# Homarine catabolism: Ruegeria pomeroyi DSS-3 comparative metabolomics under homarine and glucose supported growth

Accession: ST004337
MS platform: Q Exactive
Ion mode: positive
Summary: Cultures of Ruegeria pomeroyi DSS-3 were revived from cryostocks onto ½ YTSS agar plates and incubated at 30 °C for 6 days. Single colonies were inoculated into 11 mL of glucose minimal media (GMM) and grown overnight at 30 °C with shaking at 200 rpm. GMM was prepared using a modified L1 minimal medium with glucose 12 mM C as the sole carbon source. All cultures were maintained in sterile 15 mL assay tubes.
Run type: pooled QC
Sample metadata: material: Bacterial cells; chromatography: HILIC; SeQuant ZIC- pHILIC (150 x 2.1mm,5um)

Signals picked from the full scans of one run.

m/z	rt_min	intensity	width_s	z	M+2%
386.302	1.54	9.3e4	18	-	-
225.149	1.54	8.7e4	10	-	-
287.164	1.54	8.6e4	16	-	-
356.192	1.54	8.2e4	13	-	-
384.259	1.54	7.5e4	14	-	-
227.341	1.54	6.6e4	10	-	-
399.278	1.54	6.2e4	6	-	-
398.239	1.54	6.1e4	15	-	-
202.144	1.54	5.9e4	13	-	-
269.211	1.54	5.8e4	7	-	-
219.138	1.54	5.5e4	16	-	-
158.154	1.56	1.7e5	15	-	-
163.075	1.56	1.4e5	17	-	-
275.128	1.56	1.1e5	22	-	-
323.189	1.56	1.0e5	14	-	-
319.190	1.56	9.4e4	20	-	-
334.201	1.56	8.2e4	22	-	-
334.186	1.56	6.7e4	21	-	-
107.086	1.56	6.2e4	22	-	-
301.143	1.56	5.7e4	9	-	-
207.138	1.56	5.1e4	11	-	-
354.228	1.56	4.8e4	5	-	-
85.065	1.56	4.2e4	17	-	-
276.144	1.57	1.4e5	13	-	-
382.207	1.57	1.4e5	15	-	-
570.277	1.57	1.2e5	11	-	-
366.176	1.57	1.2e5	17	-	-
123.081	1.57	9.0e4	20	-	-
356.264	1.57	8.9e4	10	-	-
285.149	1.57	8.6e4	22	-	-
370.244	1.57	8.4e4	15	-	-
109.102	1.57	8.1e4	26	-	-
231.179	1.57	7.1e4	12	-	-
318.155	1.57	6.8e4	10	-	-
199.133	1.57	6.6e4	7	-	-
102.128	1.57	6.3e4	271	-	-
259.147	1.57	6.0e4	12	-	-
111.081	1.57	5.3e4	16	-	-
133.101	1.57	5.1e4	9	-	-
250.129	1.57	5.1e4	16	-	-
119.086	1.57	4.2e4	20	-	-
310.222	1.59	1.6e5	14	-	-
249.170	1.59	1.5e5	11	-	-
115.076	1.59	1.4e5	17	-	-
363.213	1.59	1.3e5	12	-	-
512.271	1.59	1.2e5	22	-	-
312.165	1.59	1.1e5	12	-	-
354.212	1.59	1.0e5	14	-	-
266.196	1.59	9.9e4	15	-	-
394.208	1.59	9.2e4	18	-	-
101.060	1.59	8.8e4	17	-	-
452.213	1.59	8.7e4	16	-	-
181.122	1.59	8.5e4	17	-	-
173.081	1.59	7.8e4	14	-	-
430.301	1.59	7.5e4	12	-	-
360.238	1.59	6.6e4	8	-	-
318.191	1.59	5.2e4	9	-	-
270.316	1.59	5.2e4	37	-	-
362.181	1.59	5.1e4	10	-	-
322.201	1.59	5.0e4	8	-	-
183.138	1.59	4.7e4	10	-	-
510.254	1.59	4.7e4	9	-	-
294.191	1.60	1.2e5	14	-	-
310.186	1.60	8.3e4	20	-	-
414.269	1.60	8.2e4	13	-	-
97.065	1.60	8.2e4	25	-	-
211.169	1.60	8.1e4	16	-	-
444.280	1.60	7.5e4	15	-	-
95.086	1.60	7.4e4	22	-	-
241.180	1.60	6.5e4	16	-	-
246.170	1.60	5.8e4	11	-	-
107.071	1.60	5.8e4	15	-	-
472.312	1.60	5.4e4	7	-	-
290.269	1.60	5.1e4	42	-	-
193.159	1.60	5.0e4	16	-	-
212.144	1.60	5.0e4	30	-	-
105.034	1.60	4.8e4	14	-	-
199.181	1.62	1.7e5	16	-	-
321.155	1.62	1.3e5	6	-	-
288.152	1.62	1.3e5	13	-	-
416.285	1.62	8.8e4	15	-	-
275.164	1.62	8.2e4	21	-	-
207.159	1.62	8.0e4	9	-	-
241.107	1.62	7.1e4	12	-	-
211.133	1.62	6.7e4	16	-	-
400.255	1.62	5.6e4	11	-	-
105.070	1.62	5.5e4	16	-	-
233.102	1.62	5.3e4	6	-	-
304.175	1.62	5.1e4	6	-	-
197.154	1.62	4.9e4	5	-	-
518.353	1.62	4.3e4	8	-	-
193.122	1.62	4.3e4	9	-	-
342.249	1.63	1.4e5	13	-	-
222.134	1.63	1.2e5	10	-	-
170.154	1.63	9.2e4	16	-	-
564.359	1.63	7.0e4	16	-	-
324.166	1.63	6.8e4	32	-	-
153.091	1.63	6.5e4	12	-	-
221.170	1.63	6.0e4	19	-	-
348.165	1.63	5.2e4	5	-	-
